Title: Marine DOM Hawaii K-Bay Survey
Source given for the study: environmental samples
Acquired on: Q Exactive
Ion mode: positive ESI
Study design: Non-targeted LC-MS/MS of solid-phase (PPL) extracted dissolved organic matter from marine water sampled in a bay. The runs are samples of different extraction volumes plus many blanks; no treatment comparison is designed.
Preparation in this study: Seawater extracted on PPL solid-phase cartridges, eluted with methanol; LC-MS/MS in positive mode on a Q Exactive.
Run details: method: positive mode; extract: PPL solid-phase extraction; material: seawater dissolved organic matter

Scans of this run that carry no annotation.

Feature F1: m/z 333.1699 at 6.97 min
85.065 9; 107.086 11; 131.086 10; 133.101 10; 145.101 10; 157.102 11
159.117 11; 171.117 9; 177.091 9; 185.132 10; 199.111 12; 255.138 9
269.153 15; 287.164 18; 301.144 12; 315.159 16; 316.158 10; 333.168 100

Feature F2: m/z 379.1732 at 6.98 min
105.070 18; 109.065 18; 133.101 19; 157.101 16; 171.117 18; 213.128 18
227.143 17; 257.153 17; 271.169 17; 299.164 24; 301.143 17; 315.158 19
317.174 26; 343.153 20; 345.170 35; 361.164 27; 363.180 39; 379.173 100

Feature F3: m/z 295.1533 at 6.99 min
93.070 25; 105.070 31; 107.086 44; 119.086 27; 121.101 27; 123.081 27
133.101 37; 149.096 28; 161.096 28; 175.111 27; 203.106 26; 217.123 24
231.138 32; 235.133 26; 251.127 38; 278.176 50; 279.158 33; 295.152 100

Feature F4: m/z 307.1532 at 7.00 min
95.085 16; 109.065 17; 117.091 18; 119.086 20; 131.085 17; 133.101 17
145.101 24; 151.076 21; 159.116 17; 201.127 17; 240.196 24; 243.137 16
261.148 19; 271.167 17; 289.142 19; 289.179 25; 290.180 16; 307.152 100

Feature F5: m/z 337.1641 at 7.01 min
93.070 24; 107.085 25; 119.085 22; 171.117 23; 185.132 21; 213.128 26
231.139 28; 245.153 27; 257.154 29; 259.133 56; 273.149 39; 291.159 26
301.143 22; 303.158 31; 315.115 25; 319.154 48; 321.169 32; 337.162 100

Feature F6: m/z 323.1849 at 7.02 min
101.060 34; 107.086 21; 119.086 23; 145.102 23; 157.050 33; 157.102 22
159.117 24; 171.117 21; 209.081 64; 245.116 20; 247.133 24; 249.112 23
259.168 26; 261.149 21; 289.143 22; 305.175 29; 307.154 21; 323.185 100

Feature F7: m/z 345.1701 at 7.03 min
87.044 9; 95.049 9; 95.085 9; 97.065 9; 107.086 17; 109.101 18
119.085 9; 121.065 8; 133.101 9; 143.085 9; 157.101 9; 171.116 11
173.096 12; 220.134 14; 281.152 10; 299.163 14; 327.157 13; 345.168 100

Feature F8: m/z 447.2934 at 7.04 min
83.049 2; 85.029 2; 93.070 2; 95.049 4; 101.060 2; 107.086 4
119.086 2; 121.065 3; 121.101 3; 135.080 3; 149.096 2; 161.096 2
173.096 2; 175.113 3; 225.129 2; 413.198 4; 429.190 5; 447.294 100

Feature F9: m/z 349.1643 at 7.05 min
95.086 17; 107.085 19; 119.086 18; 145.101 16; 157.101 22; 171.117 21
173.133 16; 243.138 16; 257.154 15; 285.123 18; 285.149 22; 287.163 16
303.158 19; 313.179 16; 315.158 20; 331.154 26; 333.170 28; 349.163 100

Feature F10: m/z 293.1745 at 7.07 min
95.086 24; 119.086 22; 121.101 24; 123.081 22; 131.086 22; 133.101 26
145.101 37; 159.117 38; 173.096 34; 173.133 22; 176.118 23; 215.107 28
233.117 28; 262.143 23; 275.128 29; 275.165 37; 277.142 27; 293.172 100

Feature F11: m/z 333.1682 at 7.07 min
107.085 16; 109.065 12; 119.086 12; 121.101 12; 133.101 15; 157.101 11
159.117 12; 161.096 11; 171.117 16; 185.132 11; 227.142 12; 269.153 18
287.163 28; 297.147 14; 315.158 22; 315.196 13; 316.159 16; 333.168 100

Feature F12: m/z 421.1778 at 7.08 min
95.086 18; 105.070 15; 107.086 15; 119.086 19; 121.101 17; 145.101 17
149.096 15; 157.102 17; 159.117 15; 211.111 15; 299.164 15; 341.175 16
343.154 15; 359.185 16; 377.279 24; 387.180 18; 405.192 15; 421.181 100

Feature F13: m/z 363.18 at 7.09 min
107.086 12; 109.065 13; 133.101 12; 183.117 12; 243.137 13; 257.154 15
271.168 13; 285.148 14; 299.164 21; 301.143 14; 317.175 15; 327.159 15
329.175 13; 345.169 28; 346.170 12; 347.148 13; 347.186 20; 363.179 100

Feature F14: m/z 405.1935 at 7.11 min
81.070 16; 105.070 15; 109.065 12; 119.086 10; 121.101 13; 133.101 11
135.080 10; 149.096 10; 159.080 11; 171.117 11; 281.154 12; 323.163 10
341.175 10; 343.153 10; 343.190 11; 387.177 17; 389.198 11; 405.189 100

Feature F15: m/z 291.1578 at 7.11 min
95.049 14; 101.060 14; 107.085 13; 109.065 14; 119.085 17; 133.101 16
145.101 16; 157.101 17; 159.117 12; 175.111 16; 187.112 14; 213.127 13
217.122 13; 227.143 14; 229.235 17; 245.154 19; 273.148 33; 291.157 100

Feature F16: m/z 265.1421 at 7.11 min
87.044 16; 105.070 14; 119.085 15; 133.102 15; 145.101 13; 149.096 13
159.117 14; 173.132 14; 187.112 14; 201.127 13; 205.123 16; 205.158 14
219.139 25; 219.174 19; 247.133 20; 247.169 17; 249.148 13; 265.142 100

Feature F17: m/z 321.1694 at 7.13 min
95.086 13; 107.086 19; 133.101 12; 145.101 15; 159.117 12; 171.117 14
173.096 14; 173.132 15; 201.127 12; 215.107 12; 215.143 15; 229.159 12
257.154 16; 261.148 14; 275.165 22; 303.158 29; 305.138 13; 321.168 100

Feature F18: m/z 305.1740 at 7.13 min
107.086 19; 133.101 17; 145.101 31; 157.102 19; 159.117 20; 171.117 19
185.133 20; 188.107 20; 191.107 17; 199.148 17; 241.158 18; 245.154 21
259.133 19; 259.169 27; 287.128 23; 287.164 46; 288.164 20; 305.173 100

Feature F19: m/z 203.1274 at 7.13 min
79.054 9; 81.070 7; 83.086 24; 93.070 10; 97.101 79; 98.104 9
107.086 32; 109.101 6; 125.096 100; 126.100 12; 135.080 21; 139.052 8
139.982 5; 153.091 14; 157.101 7; 157.122 6; 163.076 7; 203.127 20

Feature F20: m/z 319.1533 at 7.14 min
95.085 12; 119.086 14; 121.101 14; 145.101 19; 157.101 22; 159.117 12
161.096 15; 171.117 16; 187.112 12; 199.112 12; 213.127 16; 217.122 14
255.139 12; 259.169 12; 273.148 13; 301.143 21; 301.179 21; 319.153 100

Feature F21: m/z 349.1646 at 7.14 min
95.086 14; 105.070 16; 107.086 18; 119.086 15; 133.101 14; 135.044 16
145.101 18; 159.117 18; 171.117 15; 225.127 14; 285.152 16; 287.164 17
303.159 23; 315.159 18; 331.153 29; 331.190 23; 333.170 16; 349.163 100

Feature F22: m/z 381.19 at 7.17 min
101.060 60; 107.085 36; 109.065 43; 115.076 79; 133.101 34; 145.101 36
171.117 34; 203.107 43; 257.153 35; 301.179 43; 305.137 36; 319.153 43
329.174 56; 347.148 39; 347.185 80; 365.158 40; 365.198 43; 381.192 100

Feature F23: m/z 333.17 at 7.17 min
93.070 14; 95.085 13; 97.065 13; 105.070 12; 107.086 14; 109.065 15
119.086 17; 121.101 13; 157.101 13; 171.117 13; 187.112 14; 227.144 16
241.122 14; 269.153 16; 287.163 19; 302.141 13; 315.158 32; 333.168 100

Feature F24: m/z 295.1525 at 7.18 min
107.086 23; 109.065 24; 121.101 26; 133.101 22; 135.080 21; 145.101 21
171.117 22; 175.112 26; 178.069 32; 189.127 27; 203.106 22; 217.123 24
231.138 25; 235.133 23; 261.148 22; 277.143 24; 279.159 34; 295.152 100

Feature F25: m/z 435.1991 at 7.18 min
81.070 18; 93.070 18; 95.049 21; 109.065 22; 109.101 18; 111.044 19
119.086 26; 147.080 20; 157.101 18; 159.117 18; 195.117 18; 269.153 18
355.191 20; 401.157 20; 401.198 21; 417.191 20; 419.208 23; 435.203 100

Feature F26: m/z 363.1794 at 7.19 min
93.070 14; 95.086 15; 109.065 14; 121.101 13; 145.101 16; 157.101 16
171.117 16; 239.143 14; 257.154 15; 285.149 14; 299.163 29; 317.175 20
327.159 16; 329.174 17; 345.170 35; 347.149 20; 347.186 21; 363.179 100

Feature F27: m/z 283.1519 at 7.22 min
81.070 5; 93.070 6; 107.085 6; 109.065 5; 119.086 6; 121.101 5
133.101 6; 135.081 5; 145.101 6; 159.117 5; 163.075 9; 163.112 6
191.107 5; 205.123 6; 223.133 6; 265.144 7; 267.160 6; 283.152 100

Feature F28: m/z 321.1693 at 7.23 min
93.070 12; 107.086 16; 109.065 13; 119.086 12; 121.101 12; 131.086 11
133.101 12; 145.101 13; 159.117 11; 173.133 13; 215.143 16; 243.137 13
257.154 14; 261.148 12; 275.163 18; 285.148 14; 303.158 27; 321.168 100

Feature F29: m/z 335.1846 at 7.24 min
105.070 19; 107.085 16; 119.086 32; 121.101 21; 133.101 22; 145.101 19
149.096 19; 171.117 22; 187.112 18; 215.107 17; 229.159 17; 257.154 19
271.169 22; 289.179 21; 299.164 21; 317.175 30; 319.153 32; 335.184 100

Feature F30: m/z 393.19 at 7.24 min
87.044 35; 107.086 23; 109.065 24; 119.085 25; 133.101 25; 135.080 22
145.101 22; 187.112 22; 313.180 24; 329.175 29; 331.153 21; 331.190 32
357.170 22; 359.189 31; 375.180 25; 377.159 27; 377.198 25; 393.190 100

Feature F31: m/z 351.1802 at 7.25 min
101.060 20; 107.086 22; 109.101 19; 145.101 19; 157.102 19; 161.097 22
171.117 21; 273.148 25; 287.163 31; 289.143 26; 289.179 20; 305.172 20
315.159 21; 317.175 34; 333.169 37; 335.155 26; 335.179 26; 351.179 100

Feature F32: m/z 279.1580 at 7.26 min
95.086 18; 105.070 18; 119.086 25; 145.101 21; 159.080 19; 159.117 26
173.096 19; 173.132 24; 177.091 18; 191.107 19; 201.127 21; 215.143 22
217.123 20; 219.138 23; 233.153 23; 243.138 19; 261.148 36; 279.157 100

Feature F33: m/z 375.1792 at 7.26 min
81.070 7; 93.070 9; 95.049 8; 119.085 8; 121.101 7; 133.101 8
145.101 9; 159.117 7; 171.117 7; 183.117 8; 311.164 7; 329.174 9
339.161 7; 357.170 11; 357.207 7; 358.169 7; 359.186 7; 375.179 100

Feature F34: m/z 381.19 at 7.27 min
95.049 34; 95.086 34; 115.075 57; 119.086 34; 135.081 35; 145.101 40
171.138 37; 257.153 34; 301.178 45; 317.175 34; 319.154 36; 319.190 39
329.175 41; 347.148 47; 347.186 72; 365.158 62; 365.197 39; 381.193 100

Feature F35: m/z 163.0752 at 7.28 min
89.060 1; 91.054 1; 95.049 3; 100.024 2; 105.034 100; 106.037 10
116.966 2; 117.070 3; 135.080 2; 136.076 1; 139.982 4; 145.065 11
146.068 2; 163.075 30

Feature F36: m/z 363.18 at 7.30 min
81.070 14; 85.065 20; 107.086 19; 119.085 14; 133.101 17; 145.101 17
167.107 31; 257.153 19; 271.169 15; 299.164 16; 317.175 17; 327.158 15
329.138 16; 329.175 19; 345.170 32; 347.148 14; 347.186 18; 363.179 100

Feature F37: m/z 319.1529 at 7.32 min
107.086 15; 119.086 16; 133.101 18; 135.080 15; 171.117 25; 173.133 13
185.132 13; 187.112 14; 199.113 20; 213.127 15; 217.123 37; 247.180 19
249.149 18; 255.138 14; 273.184 14; 301.142 19; 301.180 26; 319.153 100

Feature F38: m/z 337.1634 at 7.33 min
93.070 16; 101.060 44; 107.085 20; 119.086 18; 133.101 16; 145.101 19
171.117 19; 175.112 17; 185.133 16; 235.134 22; 259.132 18; 273.148 20
275.164 26; 303.159 23; 315.116 22; 319.154 32; 321.169 32; 337.162 100

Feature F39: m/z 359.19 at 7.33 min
87.044 14; 93.070 13; 95.049 8; 95.086 15; 97.065 14; 105.070 15
107.085 13; 109.101 15; 119.086 13; 145.100 11; 157.101 13; 161.097 13
171.117 12; 319.152 19; 341.140 8; 341.175 13; 342.172 9; 359.186 100

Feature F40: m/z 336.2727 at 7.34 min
119.086 45; 151.075 36; 157.123 56; 159.117 39; 171.117 36; 189.092 36
231.137 36; 235.133 49; 245.154 44; 273.148 71; 273.184 40; 277.142 35
291.160 47; 291.218 39; 301.142 64; 301.179 53; 319.153 100; 319.191 64

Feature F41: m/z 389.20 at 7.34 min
81.070 11; 95.049 9; 105.070 9; 107.086 11; 119.086 9; 131.086 9
145.101 6; 147.080 10; 157.101 11; 177.091 9; 215.107 6; 217.122 8
255.139 9; 325.179 8; 349.161 8; 357.133 6; 371.185 14; 389.195 100

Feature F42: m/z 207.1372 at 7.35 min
84.960 100; 102.970 17; 119.086 2; 120.981 7; 121.101 2; 125.986 15
133.101 2; 143.997 38; 147.081 2; 147.117 3; 149.060 6; 149.096 2
161.096 2; 162.008 4; 165.114 3; 184.969 3; 189.127 2; 207.138 7

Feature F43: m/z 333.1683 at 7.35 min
95.086 13; 105.070 15; 107.086 18; 119.086 19; 135.080 13; 145.102 14
157.101 17; 159.117 12; 161.096 14; 171.117 14; 183.117 15; 227.142 14
228.231 17; 269.153 13; 272.258 20; 287.163 24; 315.158 24; 333.168 100

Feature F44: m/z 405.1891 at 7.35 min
95.049 12; 95.086 15; 107.086 18; 109.065 15; 119.086 15; 133.101 14
145.101 12; 157.101 13; 161.097 14; 203.107 12; 325.180 13; 341.174 12
359.186 13; 369.170 13; 371.186 13; 387.181 15; 389.197 15; 405.191 100

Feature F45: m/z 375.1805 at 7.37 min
81.070 9; 83.049 8; 95.086 10; 107.086 10; 119.086 10; 135.080 9
161.096 5; 175.075 5; 199.112 5; 204.136 9; 211.113 10; 223.148 10
315.160 8; 329.173 5; 335.147 5; 357.169 11; 358.170 5; 375.179 100

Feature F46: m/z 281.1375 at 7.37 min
81.070 28; 105.070 25; 107.086 29; 109.065 27; 121.101 25; 133.101 28
147.117 28; 161.096 37; 175.112 27; 205.122 29; 219.138 26; 221.117 25
235.133 26; 250.144 45; 263.164 33; 264.174 29; 265.143 32; 281.139 100

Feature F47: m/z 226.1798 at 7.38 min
81.070 28; 83.086 25; 93.070 14; 95.086 26; 97.101 18; 107.086 24
111.081 9; 121.101 19; 124.112 8; 163.148 34; 173.133 10; 180.175 70
181.159 11; 181.178 13; 198.185 9; 208.170 13; 209.154 52; 226.181 100

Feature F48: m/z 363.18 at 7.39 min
107.086 21; 121.101 17; 157.102 18; 161.097 20; 173.097 18; 197.012 17
257.154 19; 283.169 20; 299.163 25; 300.146 27; 317.173 22; 323.080 21
329.175 19; 345.170 31; 346.172 17; 347.148 19; 347.183 24; 363.179 100

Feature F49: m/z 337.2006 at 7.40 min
81.070 28; 99.044 35; 107.086 41; 109.065 29; 119.086 31; 133.101 33
151.075 39; 175.112 33; 235.133 67; 259.132 28; 273.148 30; 275.163 35
301.143 27; 303.158 45; 319.153 45; 319.190 30; 321.169 64; 337.200 100

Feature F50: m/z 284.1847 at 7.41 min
81.070 3; 93.070 4; 95.085 3; 98.984 100; 105.034 4; 105.070 3
109.101 3; 119.086 3; 121.101 4; 125.000 68; 133.101 4; 145.101 3
160.977 85; 163.075 22; 186.992 12; 207.101 3; 222.969 74; 266.190 4

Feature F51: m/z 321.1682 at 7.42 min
95.086 16; 101.060 25; 107.086 17; 109.065 17; 119.086 14; 121.101 15
123.080 15; 133.101 20; 145.101 16; 159.117 17; 171.117 18; 185.117 18
187.112 17; 197.132 16; 257.154 21; 275.164 22; 303.159 34; 321.168 100

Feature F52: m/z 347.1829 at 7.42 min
93.070 11; 95.086 12; 123.080 13; 131.086 11; 145.101 16; 157.101 12
159.117 13; 161.097 11; 171.117 13; 211.149 12; 273.184 13; 283.168 15
301.178 16; 311.164 12; 329.137 12; 329.174 20; 330.174 12; 347.184 100

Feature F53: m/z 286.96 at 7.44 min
95.085 2; 98.984 100; 125.000 68; 126.003 2; 151.039 2; 160.977 55
161.980 2; 162.974 27; 183.066 2; 186.992 7; 188.989 4; 222.969 23
224.966 47; 225.970 2; 264.934 2; 269.154 2; 270.221 8; 286.958 36

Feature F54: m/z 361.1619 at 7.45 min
93.070 9; 95.085 11; 105.070 16; 107.086 11; 119.086 10; 155.070 9
157.101 13; 161.096 10; 171.117 9; 203.106 10; 257.152 10; 269.154 9
297.147 9; 315.158 10; 343.153 14; 343.192 13; 345.161 12; 361.162 100

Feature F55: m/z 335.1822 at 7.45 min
107.086 21; 109.101 24; 119.086 32; 121.101 27; 133.101 24; 145.101 27
157.102 22; 171.117 24; 215.107 25; 243.138 23; 257.153 22; 271.169 25
289.180 24; 299.164 22; 317.175 38; 318.177 26; 319.155 30; 335.184 100

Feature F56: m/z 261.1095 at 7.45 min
99.044 1; 139.073 1; 143.070 1; 243.138 1; 244.206 1; 261.110 100

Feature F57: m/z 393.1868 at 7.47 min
83.049 14; 93.070 15; 95.049 13; 95.086 13; 105.070 16; 107.086 15
119.086 16; 157.101 16; 171.117 17; 313.179 15; 317.138 17; 331.153 14
331.191 20; 359.148 13; 359.187 23; 375.182 17; 377.159 18; 393.188 100

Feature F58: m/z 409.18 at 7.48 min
93.070 25; 95.086 30; 119.086 31; 133.101 27; 157.101 26; 159.081 25
161.096 40; 177.091 26; 191.107 33; 213.128 32; 297.148 27; 329.174 37
333.170 35; 347.185 34; 369.168 30; 375.182 46; 393.190 27; 409.179 100

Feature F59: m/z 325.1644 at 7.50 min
87.044 49; 95.086 38; 99.044 39; 107.086 44; 109.065 38; 119.086 43
121.101 49; 123.081 41; 133.101 42; 145.101 57; 161.096 40; 175.112 40
201.128 42; 203.107 37; 291.159 65; 307.154 42; 309.170 41; 325.162 100

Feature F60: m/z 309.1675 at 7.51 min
87.044 17; 89.060 24; 95.086 21; 107.086 18; 109.065 20; 121.101 18
145.101 22; 145.122 22; 149.096 19; 203.106 18; 231.139 23; 245.154 24
263.165 20; 273.149 19; 277.143 17; 291.160 20; 293.173 18; 309.167 100

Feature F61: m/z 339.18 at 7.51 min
95.086 41; 107.085 40; 109.101 38; 119.086 43; 121.065 32; 123.080 42
133.101 46; 157.101 40; 159.118 46; 217.122 42; 245.116 41; 263.127 44
303.158 33; 305.137 37; 305.174 43; 321.169 36; 323.185 36; 339.181 100

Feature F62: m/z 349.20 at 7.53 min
81.070 28; 107.086 27; 109.065 32; 119.086 25; 133.101 30; 159.117 29
161.096 25; 171.117 29; 211.111 25; 271.133 29; 285.148 33; 287.164 31
303.158 26; 315.159 31; 331.153 37; 331.190 55; 333.169 36; 349.200 100

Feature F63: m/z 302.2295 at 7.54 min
95.086 2; 98.096 3; 101.060 4; 107.085 2; 119.086 2; 121.101 2
133.101 2; 145.101 2; 146.118 5; 159.081 2; 159.117 2; 198.149 16
199.151 3; 243.137 3; 257.154 6; 261.110 100; 262.113 21; 285.148 5

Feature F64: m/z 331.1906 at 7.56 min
81.070 29; 93.070 20; 95.086 23; 107.086 26; 109.101 18; 119.085 29
123.080 20; 135.080 19; 159.117 23; 161.096 21; 183.117 30; 267.137 21
285.148 23; 285.185 18; 313.142 22; 313.178 40; 314.179 18; 331.189 100

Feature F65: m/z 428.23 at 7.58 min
87.044 47; 93.070 81; 95.049 88; 105.070 87; 107.086 81; 109.065 91
109.101 46; 119.086 94; 121.101 84; 127.076 46; 133.101 93; 145.101 48
161.096 93; 171.117 49; 241.121 47; 287.165 48; 387.180 100; 393.191 97

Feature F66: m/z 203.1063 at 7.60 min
91.054 2; 97.101 1; 105.070 3; 119.086 2; 121.028 1; 129.070 1
131.085 1; 139.982 3; 143.086 2; 145.101 1; 157.101 3; 159.117 2
161.096 9; 163.075 10; 175.112 2; 185.096 46; 186.100 9; 203.107 100

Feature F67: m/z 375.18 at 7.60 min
87.044 7; 95.086 10; 105.070 8; 107.085 9; 109.065 10; 119.085 9
123.080 8; 149.097 9; 159.116 6; 161.096 6; 183.117 8; 241.122 7
283.169 8; 311.165 6; 335.148 7; 357.168 10; 357.207 8; 375.178 100

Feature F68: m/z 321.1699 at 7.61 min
107.086 15; 119.086 16; 133.102 13; 135.081 13; 145.101 13; 161.096 14
171.117 13; 215.144 13; 243.138 15; 257.154 17; 259.169 13; 261.148 15
275.164 15; 281.118 33; 285.149 13; 303.158 25; 305.171 16; 321.167 100

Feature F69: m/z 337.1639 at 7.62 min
87.044 27; 93.070 31; 107.086 35; 109.065 42; 119.086 33; 133.102 34
135.081 26; 161.096 31; 175.112 26; 217.123 31; 275.164 35; 301.179 27
303.161 43; 315.116 31; 319.153 38; 319.190 41; 321.170 39; 337.162 100

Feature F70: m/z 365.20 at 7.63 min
93.070 19; 107.086 20; 109.065 20; 109.101 20; 119.085 24; 121.101 24
133.102 18; 135.080 19; 171.117 22; 287.164 23; 301.179 23; 303.159 32
331.154 29; 331.191 19; 343.113 20; 347.185 36; 349.164 37; 365.195 100

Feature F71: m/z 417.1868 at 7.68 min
81.070 13; 93.070 12; 95.049 7; 95.086 17; 105.070 11; 107.086 14
109.065 14; 119.086 17; 123.080 7; 131.085 7; 133.101 11; 135.081 7
145.102 14; 157.101 7; 161.096 11; 271.189 16; 291.173 15; 417.189 100

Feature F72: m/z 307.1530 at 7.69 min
87.044 22; 101.060 20; 107.086 24; 119.086 27; 123.081 18; 145.101 22
151.076 20; 157.102 20; 159.117 26; 173.133 18; 187.112 20; 229.122 23
273.149 18; 276.232 19; 289.144 25; 289.179 25; 290.190 33; 307.152 100

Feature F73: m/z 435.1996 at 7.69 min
81.070 25; 93.070 14; 95.049 28; 109.065 30; 109.101 16; 119.086 33
121.065 27; 145.101 14; 149.096 14; 157.101 25; 173.097 15; 274.274 24
308.181 24; 355.192 25; 357.168 23; 373.204 25; 401.199 27; 435.197 100

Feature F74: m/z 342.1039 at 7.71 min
95.049 4; 95.085 4; 107.085 4; 109.065 4; 145.101 3; 247.133 4
266.015 3; 268.978 11; 269.978 4; 284.026 17; 285.008 33; 286.008 10
303.019 4; 307.152 4; 308.061 7; 324.093 100; 325.094 45; 342.104 8
